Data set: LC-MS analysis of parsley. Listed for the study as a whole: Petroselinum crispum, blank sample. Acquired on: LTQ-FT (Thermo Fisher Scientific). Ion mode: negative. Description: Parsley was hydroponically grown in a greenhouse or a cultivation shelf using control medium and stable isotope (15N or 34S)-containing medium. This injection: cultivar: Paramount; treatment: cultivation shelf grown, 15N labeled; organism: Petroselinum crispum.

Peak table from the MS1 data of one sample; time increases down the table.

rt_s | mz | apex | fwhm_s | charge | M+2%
766 | 477.0396 | 5.0e4 | 10 | - | -
766 | 519.1562 | 2.8e4 | 8 | - | -
766 | 347.0961 | 2.7e4 | 10 | - | -
766 | 447.1356 | 2.4e4 | 12 | - | -
768 | 651.1156 | 6.9e4 | 8 | - | -
768 | 608.9990 | 6.1e4 | 6 | - | -
768 | 1011.2202 | 3.8e4 | 8 | - | -
768 | 609.1053 | 3.7e4 | 8 | - | -
768 | 541.0348 | 2.4e4 | 6 | - | -
768 | 357.1038 | 2.1e4 | 8 | - | -
769 | 439.0859 | 9.1e4 | 10 | - | -
769 | 609.1884 | 7.5e4 | 8 | - | -
769 | 717.2073 | 7.3e4 | 6 | - | -
769 | 535.1518 | 7.1e4 | 21 | 1 | -
769 | 579.1782 | 6.8e4 | 10 | 1 | -
769 | 489.0633 | 3.7e4 | 8 | - | -
769 | 439.0764 | 3.5e4 | 8 | - | -
769 | 521.1727 | 2.9e4 | 28 | - | -
769 | 699.2198 | 2.7e4 | 24 | 1 | -
769 | 943.2560 | 2.6e4 | 6 | - | -
769 | 521.1518 | 2.5e4 | 8 | - | -
769 | 667.1947 | 2.4e4 | 8 | - | -
771 | 719.2021 | 8.1e4 | 10 | 1 | 32
771 | 819.2619 | 5.6e4 | 8 | - | -
771 | 1123.3207 | 4.4e4 | 11 | - | -
771 | 1431.4536 | 3.4e4 | 10 | - | -
771 | 377.0855 | 2.9e4 | 13 | - | -
771 | 1245.8920 | 2.5e4 | 8 | - | -
771 | 746.2214 | 2.2e4 | 11 | - | -
773 | 405.0932 | 5.5e4 | 11 | - | -
773 | 614.1963 | 2.8e4 | 11 | - | -
775 | 690.9639 | 4.0e4 | 15 | - | -
775 | 747.1953 | 3.2e4 | 13 | - | -
775 | 1105.5260 | 2.4e4 | 11 | - | -
779 | 404.1047 | 7.3e4 | 20 | 1 | 15
779 | 614.1894 | 4.4e4 | 15 | - | -
779 | 387.1082 | 3.5e4 | 16 | - | -
779 | 552.7749 | 3.2e4 | 32 | - | -
779 | 697.2046 | 2.9e4 | 32 | - | -
779 | 345.4835 | 2.6e4 | 32 | - | -
781 | 729.2532 | 4.5e4 | 22 | 1 | -
781 | 405.1087 | 4.5e4 | 19 | 1 | -
781 | 502.5321 | 2.8e4 | 38 | - | -
781 | 387.1053 | 2.1e4 | 13 | 1 | -
783 | 729.2101 | 9.6e4 | 18 | - | -
783 | 405.0931 | 6.1e4 | 7 | 1 | -
783 | 377.0858 | 4.1e4 | 16 | - | -
783 | 1105.5491 | 2.8e4 | 12 | - | -
785 | 727.2145 | 6.0e4 | 22 | 1 | 66
785 | 505.1416 | 4.0e4 | 16 | - | -
785 | 145.8491 | 2.9e4 | 18 | - | -
785 | 503.1256 | 2.8e4 | 9 | - | -
785 | 426.1253 | 2.6e4 | 20 | - | -
785 | 789.6575 | 2.4e4 | 16 | - | -
786 | 1367.4632 | 6.7e4 | 22 | 1 | -
786 | 533.1359 | 4.4e4 | 18 | 1 | -
786 | 387.1068 | 2.6e4 | 22 | 1 | -
788 | 431.1045 | 4.1e4 | 35 | - | -
788 | 552.7677 | 2.7e4 | 11 | - | -
791 | 389.1208 | 3.5e4 | 9 | - | -
791 | 813.1930 | 3.0e4 | 7 | - | -
791 | 1070.3412 | 2.2e4 | 26 | - | -
793 | 1074.3294 | 6.0e4 | 15 | 2 | -
793 | 1245.3902 | 4.2e4 | 11 | 1 | -
793 | 903.2681 | 4.0e4 | 17 | 2 | -
793 | 207.0512 | 3.0e4 | 18 | - | -
793 | 1233.4050 | 2.0e4 | 11 | - | -
795 | 635.1217 | 4.0e4 | 9 | - | -
795 | 933.2939 | 3.9e4 | 13 | 1 | -
795 | 591.1781 | 3.6e4 | 15 | - | -
795 | 1245.8916 | 2.6e4 | 16 | 2 | -
797 | 1217.4074 | 7.7e4 | 15 | 1 | -
797 | 567.1546 | 6.2e4 | 11 | - | -
797 | 399.1145 | 5.5e4 | 24 | - | -
797 | 1123.3211 | 4.8e4 | 17 | 1 | -
797 | 106.6360 | 4.5e4 | 22 | - | -
797 | 534.1650 | 4.3e4 | 17 | - | -
797 | 711.2202 | 3.3e4 | 9 | - | -
797 | 209.0669 | 2.9e4 | 15 | - | -
797 | 909.2696 | 2.7e4 | 11 | - | -
797 | 977.2386 | 2.1e4 | 8 | - | -
799 | 736.1364 | 7.1e4 | 13 | 1 | -
799 | 255.0489 | 5.6e4 | 26 | - | -
799 | 1078.2551 | 4.4e4 | 11 | 1 | -
799 | 565.1624 | 3.8e4 | 20 | - | -
799 | 690.9556 | 3.6e4 | 33 | - | -
799 | 782.2067 | 3.3e4 | 19 | - | -
799 | 552.7679 | 2.8e4 | 20 | - | -
801 | 533.1850 | 6.1e4 | 26 | 1 | -
801 | 401.1301 | 5.4e4 | 13 | - | -
801 | 713.2357 | 3.5e4 | 11 | - | -
801 | 533.1919 | 3.3e4 | 24 | - | -
801 | 779.1866 | 3.2e4 | 16 | - | -
801 | 943.2562 | 2.7e4 | 9 | - | -
801 | 928.2003 | 2.7e4 | 14 | - | -
801 | 1121.3021 | 2.4e4 | 7 | - | -
801 | 518.9650 | 2.4e4 | 50 | - | -
801 | 391.1054 | 2.3e4 | 12 | - | -
801 | 345.4850 | 2.1e4 | 26 | - | -
803 | 531.1569 | 1.0e5 | 24 | 1 | 92
803 | 536.1798 | 9.3e4 | 20 | - | -
803 | 925.2452 | 8.5e4 | 16 | 1 | -
803 | 552.7844 | 3.7e4 | 38 | - | -
803 | 966.1300 | 3.5e4 | 50 | - | -
803 | 516.2367 | 2.5e4 | 50 | - | -
803 | 533.1462 | 2.4e4 | 24 | - | -
803 | 957.1410 | 2.2e4 | 44 | - | -
805 | 517.7213 | 9.4e4 | 51 | - | -
805 | 562.9550 | 8.9e4 | 51 | - | -
805 | 843.1052 | 8.7e4 | 48 | - | -
805 | 962.2570 | 8.2e4 | 51 | - | -
805 | 964.8355 | 8.1e4 | 51 | - | -
805 | 383.1107 | 7.7e4 | 14 | 1 | -
805 | 614.7431 | 6.7e4 | 48 | - | -
805 | 561.2000 | 6.6e4 | 50 | - | -
805 | 563.8365 | 6.0e4 | 50 | - | -
805 | 503.1622 | 5.8e4 | 18 | - | -
805 | 612.6511 | 5.8e4 | 51 | - | -
805 | 519.2144 | 5.8e4 | 48 | 2 | -
805 | 562.0761 | 5.3e4 | 46 | - | -
805 | 586.0837 | 4.8e4 | 18 | - | -
805 | 381.1038 | 4.6e4 | 16 | - | -
805 | 846.0770 | 4.1e4 | 46 | - | -
805 | 560.7629 | 4.1e4 | 51 | - | -
805 | 520.4654 | 4.0e4 | 50 | 2 | -
805 | 289.0330 | 4.0e4 | 20 | - | -
805 | 517.9696 | 3.7e4 | 48 | - | -
805 | 383.1086 | 3.6e4 | 18 | 1 | -
805 | 1354.0150 | 3.6e4 | 46 | - | -
805 | 1348.9408 | 3.2e4 | 50 | - | -
805 | 615.7946 | 3.1e4 | 50 | - | -
805 | 610.5731 | 3.0e4 | 50 | - | -
805 | 481.7810 | 3.0e4 | 46 | - | -
805 | 516.9779 | 2.9e4 | 48 | - | -
805 | 519.5891 | 2.8e4 | 48 | - | -
805 | 520.3400 | 2.8e4 | 51 | 2 | -
805 | 450.5069 | 2.8e4 | 31 | - | -
805 | 561.6378 | 2.7e4 | 44 | - | -
805 | 483.7228 | 2.5e4 | 48 | - | -
805 | 519.9642 | 2.5e4 | 44 | - | -
805 | 613.6953 | 2.4e4 | 48 | - | -
805 | 518.7157 | 2.3e4 | 48 | - | -
805 | 533.1962 | 2.1e4 | 26 | - | -
807 | 192.0588 | 6.9e4 | 14 | - | -
807 | 1120.6296 | 6.8e4 | 48 | - | -
807 | 1124.1281 | 6.4e4 | 48 | - | -
807 | 673.2273 | 6.1e4 | 50 | - | -
807 | 1127.6490 | 6.0e4 | 46 | - | -
807 | 520.7163 | 5.2e4 | 50 | - | -
807 | 1122.3761 | 4.9e4 | 50 | - | -
807 | 675.7545 | 4.7e4 | 48 | - | -
807 | 690.9651 | 4.7e4 | 20 | - | -
807 | 677.0251 | 4.2e4 | 50 | - | -
807 | 841.1355 | 4.0e4 | 48 | - | -
807 | 1125.8856 | 3.9e4 | 50 | - | -
807 | 847.0724 | 3.6e4 | 48 | - | -
807 | 674.4885 | 3.6e4 | 50 | - | -
807 | 373.1351 | 3.5e4 | 32 | - | -
807 | 480.4950 | 3.4e4 | 51 | - | -
807 | 517.3493 | 3.4e4 | 50 | 2 | -
807 | 789.6693 | 3.3e4 | 24 | - | -
807 | 1381.8902 | 3.0e4 | 51 | - | -
807 | 671.9708 | 2.9e4 | 50 | - | -
807 | 479.8546 | 2.6e4 | 50 | - | -
807 | 345.4927 | 2.4e4 | 46 | - | -
807 | 518.0937 | 2.4e4 | 46 | 2 | -
807 | 840.1537 | 2.3e4 | 46 | - | -
807 | 562.5151 | 2.3e4 | 44 | - | -
807 | 368.5217 | 2.3e4 | 26 | - | -
807 | 436.0310 | 2.2e4 | 16 | - | -
809 | 665.2150 | 1.1e5 | 13 | 1 | 13
809 | 993.2119 | 6.4e4 | 13 | 1 | -
809 | 750.2105 | 6.1e4 | 53 | - | -
809 | 629.1022 | 3.4e4 | 20 | - | -
809 | 383.1276 | 3.1e4 | 16 | - | -
811 | 605.1576 | 6.6e4 | 15 | 1 | -
811 | 179.0555 | 4.0e4 | 9 | - | -
811 | 651.0945 | 3.9e4 | 18 | - | -
811 | 297.0828 | 3.9e4 | 12 | - | -
811 | 751.7771 | 2.8e4 | 50 | - | -
811 | 1105.5405 | 2.1e4 | 13 | - | -
811 | 1011.2230 | 2.1e4 | 19 | - | -
813 | 439.0764 | 4.8e4 | 36 | - | -
813 | 669.1047 | 2.4e4 | 13 | - | -
815 | 409.0753 | 1.1e5 | 13 | - | -
815 | 179.0556 | 1.1e5 | 8 | - | -
815 | 751.1916 | 9.7e4 | 13 | 1 | -
815 | 1093.3092 | 4.6e4 | 13 | 1 | -
815 | 723.2202 | 3.0e4 | 13 | - | -
815 | 981.2121 | 3.0e4 | 9 | 1 | -
817 | 639.0947 | 2.4e4 | 11 | - | -
817 | 359.1194 | 2.2e4 | 9 | - | -
817 | 863.2884 | 2.1e4 | 11 | - | -
819 | 416.1124 | 4.9e4 | 16 | 1 | -
819 | 637.2200 | 2.2e4 | 10 | - | -
819 | 677.1538 | 2.1e4 | 8 | - | -
820 | 403.1092 | 3.0e4 | 10 | - | -
820 | 747.2188 | 2.7e4 | 13 | - | -
820 | 329.0723 | 2.3e4 | 12 | - | -
822 | 729.2300 | 1.1e5 | 10 | 1 | -
